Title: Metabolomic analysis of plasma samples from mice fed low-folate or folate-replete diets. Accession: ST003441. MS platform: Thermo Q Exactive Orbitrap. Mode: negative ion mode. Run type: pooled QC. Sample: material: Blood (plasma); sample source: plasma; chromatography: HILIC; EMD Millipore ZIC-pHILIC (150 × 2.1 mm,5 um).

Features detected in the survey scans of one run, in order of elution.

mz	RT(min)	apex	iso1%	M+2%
154.051	10.52	1.4e4	-	-
254.907	10.54	4.4e4	-	-
253.051	10.54	4.1e4	-	-
408.993	10.54	2.3e4	-	-
307.152	10.54	2.2e4	-	-
389.986	10.54	2.2e4	-	-
200.174	10.54	2.0e4	-	-
274.003	10.54	2.0e4	-	-
372.972	10.54	2.0e4	-	-
374.855	10.54	1.7e4	-	-
164.117	10.54	1.6e4	-	-
284.975	10.56	2.3e4	-	-
148.962	10.56	2.0e4	-	-
256.915	10.56	1.9e4	-	-
238.889	10.56	1.9e4	-	-
460.849	10.56	1.8e4	-	-
296.878	10.56	1.8e4	-	-
167.054	10.56	1.5e4	-	-
257.925	10.58	9.1e4	-	-
99.009	10.58	5.3e4	-	-
298.025	10.58	3.2e4	-	-
120.013	10.58	3.2e4	-	-
210.914	10.58	2.8e4	-	-
205.868	10.58	1.8e4	-	-
518.807	10.58	1.5e4	-	-
188.987	10.58	1.5e4	-	-
233.078	10.60	6.3e4	-	-
243.024	10.60	4.7e4	-	-
458.841	10.60	4.4e4	-	-
357.885	10.60	4.1e4	-	-
300.992	10.60	3.0e4	-	-
414.847	10.60	3.0e4	-	-
470.010	10.60	2.6e4	-	-
312.915	10.60	2.0e4	-	-
121.041	10.60	1.5e4	-	-
139.040	10.60	1.5e4	-	-
247.031	10.62	1.2e5	-	-
234.933	10.62	6.0e4	-	-
176.930	10.62	3.8e4	-	-
260.125	10.62	3.7e4	-	-
